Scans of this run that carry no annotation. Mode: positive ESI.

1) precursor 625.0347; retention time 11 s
m/z        INTENSITY
393.9703   0.03
415.9730   0.02
455.9869   0.03
475.9940   0.04
477.9883   0.06
540.0065   0.14
541.0079   0.04
558.0177   0.05
622.0286   1.00
623.0319   0.33

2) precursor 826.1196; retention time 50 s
m/z        INTENSITY
146.0596   0.03
188.0702   0.30
189.0737   0.04
205.0971   0.08
540.0047   0.02
622.0285   1.00
623.0314   0.12

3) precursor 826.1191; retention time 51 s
m/z        INTENSITY
146.0594   0.03
188.0704   0.31
189.0740   0.04
205.0966   0.08
540.0035   0.02
622.0293   1.00
623.0316   0.13

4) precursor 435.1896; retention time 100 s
m/z        INTENSITY
143.0358   0.24
161.0475   0.44
179.0590   1.00
189.0415   0.20
207.0531   0.45
225.0632   0.77
247.1209   0.44
257.1048   0.17
275.1188   0.18
293.1283   0.53

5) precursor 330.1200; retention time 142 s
m/z        INTENSITY
84.0456    0.09
86.0339    0.08
105.0321   0.12
112.1131   0.09
140.0687   0.09
149.0606   1.00
169.0952   0.08
170.0853   0.08
239.0470   0.08
244.1223   0.09

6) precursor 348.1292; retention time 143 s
m/z        INTENSITY
132.0455   0.71
193.0735   0.17
211.0869   0.57
216.1122   0.18
244.1071   0.60
245.1131   0.19
311.1057   0.23
330.1194   1.00
331.1187   0.30
348.1332   0.64

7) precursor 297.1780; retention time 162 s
m/z        INTENSITY
110.0726   0.08
138.0890   0.07
146.0936   0.07
182.0961   0.08
198.1120   0.08
234.0869   0.08
239.0806   0.07
253.1613   0.07
279.1708   0.12
297.1794   1.00

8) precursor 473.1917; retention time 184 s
m/z        INTENSITY
207.0675   0.09
221.0428   0.10
235.0757   0.07
263.0685   0.10
295.0955   0.16
308.0667   0.23
311.0907   0.09
323.0919   1.00
324.0941   0.21
339.0887   0.09

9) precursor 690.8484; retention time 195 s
m/z        INTENSITY
136.0751   0.45
180.1056   0.17
185.1618   0.22
204.1366   0.23
207.1126   0.96
235.1082   1.00
236.1131   0.30
348.1917   0.71
476.2446   0.42
675.2833   0.18

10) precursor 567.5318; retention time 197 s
m/z        INTENSITY
84.0442    0.51
107.0495   0.55
110.0704   0.77
120.0812   0.56
127.0315   1.00
130.0518   0.74
142.0674   0.48
186.1044   0.95
199.1801   0.57
313.1022   0.46

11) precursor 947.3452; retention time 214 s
m/z        INTENSITY
147.1129   0.08
316.0977   0.06
671.2526   0.17
748.3000   0.08
770.3216   0.08
827.3777   0.07
845.3593   1.00
846.3587   0.35
847.3560   0.17
856.4474   0.06

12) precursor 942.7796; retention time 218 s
m/z        INTENSITY
131.1162   0.11
225.1186   0.12
242.1480   1.00
243.1492   0.18
341.2189   0.19
383.1884   0.16
470.2591   0.24
530.7835   0.11
663.3631   0.25
942.7828   0.13

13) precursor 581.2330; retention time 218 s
m/z        INTENSITY
114.0536   0.07
175.1159   0.08
184.0722   0.07
196.1106   0.18
210.1275   1.00
211.1326   0.21
228.1329   0.07
240.1314   0.07
336.1796   0.06
412.2579   0.07

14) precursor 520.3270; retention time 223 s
m/z        INTENSITY
114.0557   1.00
136.0773   0.16
175.1159   0.07
196.1112   0.14
212.1014   0.09
456.3098   0.08
472.3191   0.12
474.3197   0.23
518.3110   0.11
520.3230   0.29

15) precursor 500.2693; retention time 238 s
m/z        INTENSITY
120.0800   0.06
147.1095   0.05
157.0627   0.06
159.0868   0.04
196.1123   1.00
197.1163   0.05
217.1318   0.13
245.1250   0.14
481.2911   0.05
498.3197   0.06

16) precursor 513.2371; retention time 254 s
m/z        INTENSITY
196.1118   0.13
197.1166   0.02
210.1273   1.00
211.1308   0.16
480.2065   0.02
482.2160   0.02

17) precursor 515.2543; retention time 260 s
m/z        INTENSITY
196.1121   0.23
197.1138   0.03
210.1275   1.00
211.1304   0.19
515.2537   0.10

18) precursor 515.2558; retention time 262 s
m/z        INTENSITY
182.0951   0.05
196.1120   0.18
197.1155   0.03
210.0907   0.29
210.1277   1.00
211.0933   0.04
211.1307   0.14
226.1236   0.10
272.1252   0.02
515.2576   0.07

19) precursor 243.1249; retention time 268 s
m/z        INTENSITY
154.0742   0.02
165.0686   0.02
167.0737   0.02
170.0940   0.04
180.0844   0.02
181.0906   0.04
182.0962   1.00
183.0995   0.13
196.1115   0.18
197.1152   0.06

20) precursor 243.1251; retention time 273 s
m/z        INTENSITY
91.0488    0.19
144.0451   0.08
172.0391   0.21
180.0800   0.08
181.0877   0.11
182.0963   1.00
183.0996   0.18
196.1114   0.89
197.1158   0.17
199.0982   0.07

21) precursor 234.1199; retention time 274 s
m/z        INTENSITY
91.0491    0.08
99.0638    0.08
144.0453   0.08
154.0761   0.07
180.0817   0.09
181.0867   0.08
182.0953   1.00
183.0978   0.26
196.1110   0.38
199.0988   0.10

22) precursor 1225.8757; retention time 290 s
m/z        INTENSITY
337.2523   0.07
338.2537   0.02
355.2637   0.85
356.2677   0.23
357.2691   0.04
373.2745   1.00
374.2789   0.26
375.2820   0.04
391.2848   0.16
392.2892   0.03

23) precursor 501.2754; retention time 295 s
m/z        INTENSITY
114.0549   0.03
182.0973   0.02
196.1126   1.00
197.1155   0.15
210.0916   0.28
210.1277   0.63
211.0955   0.04
211.1320   0.13
486.2509   0.03
501.2751   0.52

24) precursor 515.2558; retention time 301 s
m/z        INTENSITY
182.0972   0.42
183.0802   0.11
183.1001   0.07
224.1077   1.00
225.1107   0.24
226.1142   0.04
512.3071   0.06
513.3123   0.02

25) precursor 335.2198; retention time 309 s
m/z        INTENSITY
149.0935   0.12
150.0657   0.08
165.0929   0.27
203.1094   0.09
208.1192   0.08
301.1816   0.14
317.2101   0.33
318.2162   0.17
333.1896   0.10
335.2180   1.00

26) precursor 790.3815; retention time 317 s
m/z        INTENSITY
105.0708   1.00
106.0750   0.11
121.0656   0.62
129.0569   0.12
147.0649   0.19
267.1228   0.44
281.1035   0.06
387.1807   0.95
388.1834   0.27
409.1641   0.23

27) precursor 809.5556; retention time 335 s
m/z        INTENSITY
110.0719   0.04
335.2200   0.13
337.1036   0.07
337.2342   1.00
338.2372   0.20
339.2435   0.02
415.2862   0.02
416.2873   0.03

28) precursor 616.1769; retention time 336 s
m/z        INTENSITY
498.1503   0.03
499.1636   0.02
543.1498   0.03
555.1765   0.02
556.1559   0.02
557.1627   0.52
558.1655   0.16
559.1689   0.05
614.1843   0.05
616.1771   1.00

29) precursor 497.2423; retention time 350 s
m/z        INTENSITY
147.1160   0.03
171.1177   0.03
182.0949   0.41
183.0819   0.10
183.0998   0.06
196.1046   0.03
224.1070   1.00
225.1112   0.11
337.1658   0.03
495.3058   0.03

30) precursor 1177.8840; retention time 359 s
m/z        INTENSITY
339.2675   0.06
357.2778   1.00
358.2809   0.25
359.2845   0.03
373.2723   0.02
375.2886   0.14
376.2922   0.03
785.5905   0.09
786.5944   0.05

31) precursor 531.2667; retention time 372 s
m/z        INTENSITY
196.1119   0.34
210.1276   1.00
211.1289   0.07
397.2685   0.11
439.2835   0.04
440.2753   0.05
528.3647   0.88
529.2983   0.04
529.3694   0.42
531.2674   0.07

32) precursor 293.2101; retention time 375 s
m/z        INTENSITY
107.0859   0.12
119.0817   0.08
121.0633   0.17
131.0838   0.10
135.0903   0.10
165.1293   0.09
178.1336   0.11
208.0952   0.08
247.0036   0.07
293.2094   1.00

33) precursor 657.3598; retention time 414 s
m/z        INTENSITY
98.9840    0.38
109.0293   0.42
127.0386   0.24
171.0045   0.27
173.0191   0.18
183.0048   0.22
207.0045   1.00
243.0266   0.35
281.0420   0.34
317.0621   0.49

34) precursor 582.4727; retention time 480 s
m/z        INTENSITY
102.0916   0.03
115.0375   0.03
123.1167   0.10
203.1768   0.04
311.2942   0.33
312.2994   0.11
368.3526   1.00
369.3567   0.29
394.3646   0.06
582.4745   0.17

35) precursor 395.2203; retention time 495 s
m/z        INTENSITY
170.9948   0.42
173.0111   0.30
174.9904   1.00
176.9846   0.31
177.0042   0.28
185.0114   0.27
189.0057   0.88
191.0025   0.29
199.0275   0.26
203.0204   0.23

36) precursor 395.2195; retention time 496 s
m/z        INTENSITY
148.9621   0.21
158.9942   0.20
170.9962   0.23
173.0112   0.24
174.9897   1.00
177.0046   0.39
185.0111   0.22
189.0056   0.55
191.0030   0.24
203.0207   0.26

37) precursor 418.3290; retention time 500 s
m/z        INTENSITY
105.0401   0.06
137.0567   0.07
159.0796   0.06
174.9890   0.10
177.0884   0.15
189.0049   0.06
199.0267   0.07
203.0216   0.08
213.1651   0.06
418.3268   1.00

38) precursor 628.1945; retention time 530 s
m/z        INTENSITY
223.0655   0.65
225.0590   0.24
285.0078   0.40
299.0631   0.58
341.0172   0.23
355.0700   1.00
356.0795   0.23
357.0648   0.25
359.0254   0.39
371.1006   0.21

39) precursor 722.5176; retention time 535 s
m/z        INTENSITY
184.0730   0.05
250.2537   0.02
262.2468   0.04
263.2571   0.02
300.2860   0.02
422.9090   0.02
496.3259   0.04
540.5059   0.06
541.4960   0.03
722.5198   1.00

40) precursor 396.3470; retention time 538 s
m/z        INTENSITY
108.0804   0.06
111.0460   0.08
112.0720   0.07
128.0688   0.37
140.0703   0.84
268.3047   0.17
318.3195   0.11
368.3469   0.07
378.3350   0.30
396.3445   1.00

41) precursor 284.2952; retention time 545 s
m/z        INTENSITY
115.9612   0.11
204.8625   0.12
210.8852   0.15
212.8815   0.15
228.8943   0.24
233.8987   0.11
246.9027   0.20
266.2856   0.15
267.2830   0.16
284.2926   1.00

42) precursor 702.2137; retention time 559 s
m/z        INTENSITY
223.0647   0.61
225.0438   0.46
267.0043   0.20
285.0103   0.30
299.0610   0.88
355.0692   1.00
356.0664   0.39
359.0271   0.80
361.0278   0.19
429.0873   0.27

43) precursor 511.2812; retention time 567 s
m/z        INTENSITY
142.9389   1.00
144.9368   0.06
153.0256   0.05
155.0087   0.04
160.9503   0.12
161.1350   0.04
185.1303   0.04
273.2588   0.04
300.2315   0.06
418.3946   0.04

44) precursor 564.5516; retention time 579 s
m/z        INTENSITY
97.1016    0.05
213.0784   0.06
246.2271   0.05
265.0536   0.05
282.2782   0.07
300.2892   0.05
309.3294   0.07
310.3113   0.12
312.3239   0.06
564.5502   1.00

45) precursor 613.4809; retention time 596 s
m/z        INTENSITY
95.0880    0.02
123.1162   0.02
264.2732   0.02
300.0663   0.02
319.2289   0.03
321.2411   0.04
333.2389   0.17
340.2971   0.02
611.4608   0.23
613.4777   1.00

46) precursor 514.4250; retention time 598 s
m/z        INTENSITY
128.0719   0.03
149.1378   0.02
168.9176   0.02
264.2660   0.11
265.2711   0.19
282.2858   0.03
283.2807   0.05
496.4124   0.04
497.4043   0.03
514.4264   1.00

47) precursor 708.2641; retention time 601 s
m/z        INTENSITY
651.2008   0.12
652.2095   0.10
653.1951   0.09
667.2401   1.00
668.2421   0.49
669.2386   0.73
669.7314   0.09
670.2292   0.23
671.2170   0.09
685.2365   0.17

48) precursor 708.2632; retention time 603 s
m/z        INTENSITY
471.3456   0.04
651.2002   0.11
653.2047   0.08
667.2365   1.00
668.2399   0.39
668.7302   0.04
669.2307   0.47
670.2299   0.09
671.2151   0.05
685.2550   0.08

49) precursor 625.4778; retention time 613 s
m/z        INTENSITY
393.9707   0.08
455.9907   0.05
475.9958   0.03
477.9859   0.08
540.0053   0.13
541.0125   0.06
558.0126   0.05
622.0278   1.00
623.0292   0.51
625.4791   0.08

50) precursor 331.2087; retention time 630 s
m/z        INTENSITY
108.0804   0.07
149.0768   0.07
187.0838   0.07
214.1298   0.07
260.1248   0.07
291.1277   0.07
329.1907   0.35
329.2328   0.15
331.2086   1.00

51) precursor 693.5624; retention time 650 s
m/z        INTENSITY
272.0596   0.02
353.2630   0.02
354.2712   0.03
360.3323   0.02
363.2828   0.03
364.2949   0.02
407.3226   0.02
434.0074   0.02
473.1107   0.02
693.5624   1.00

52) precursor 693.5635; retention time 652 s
m/z        INTENSITY
196.0209   0.05
267.1200   0.06
301.0046   0.05
312.1431   0.06
353.2654   0.05
377.3218   0.06
385.0184   0.06
501.0097   0.05
527.0463   0.06
693.5638   1.00

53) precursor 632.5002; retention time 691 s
m/z        INTENSITY
132.0009   0.07
151.0765   0.10
192.1114   0.07
202.1250   0.08
337.1777   0.09
357.0690   0.08
366.2121   0.09
417.1982   0.07
616.4803   0.12
632.5042   1.00

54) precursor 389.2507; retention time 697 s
m/z        INTENSITY
82.9469    0.08
174.1395   0.05
175.0045   0.06
176.0631   0.07
387.2328   0.20
387.2681   0.18
389.2520   1.00

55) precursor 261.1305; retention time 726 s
m/z        INTENSITY
147.0813   0.06
161.0963   0.09
163.0781   0.05
164.1117   0.09
201.1162   0.10
202.0997   0.06
203.1213   0.05
219.1243   0.04
220.1734   0.06
261.1309   1.00

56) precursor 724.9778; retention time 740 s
m/z        INTENSITY
582.0195   0.10
681.9574   0.11
683.9575   0.21
685.9460   0.07
701.9617   1.00
702.9645   0.09
703.9576   0.44
711.9563   0.11
713.9441   0.05
724.9861   0.06

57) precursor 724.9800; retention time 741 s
m/z        INTENSITY
582.0115   0.11
602.0195   0.06
681.9644   0.15
683.9523   0.19
685.9527   0.08
701.9631   1.00
702.9632   0.14
703.9597   0.34
711.9631   0.09
713.9523   0.04

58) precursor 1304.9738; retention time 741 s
m/z        INTENSITY
681.9579   0.04
683.9575   0.18
685.9501   0.05
701.9596   1.00
702.9696   0.14
703.9600   0.48
704.9797   0.04
711.9564   0.13
713.9436   0.03
1304.9779  0.20

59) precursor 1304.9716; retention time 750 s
m/z        INTENSITY
681.9488   0.03
683.9487   0.12
685.9518   0.10
701.9614   1.00
702.9639   0.13
703.9623   0.33
704.9593   0.05
711.9537   0.08
713.9562   0.02
1304.9775  0.17

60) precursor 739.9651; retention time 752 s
m/z        INTENSITY
415.9714   0.14
540.0054   0.21
598.0107   0.26
602.0192   0.46
677.9719   0.74
693.9626   0.21
695.9770   1.00
721.9585   0.76
722.9599   0.21
739.9636   0.67

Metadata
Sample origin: Mus musculus
Mass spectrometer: impact
Sample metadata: extract: methanol-water (1:1); health: healthy; method: C18 RP-UHPLC, Bruker Maxis Impact, positive ESI; material: caecum tissue
Title: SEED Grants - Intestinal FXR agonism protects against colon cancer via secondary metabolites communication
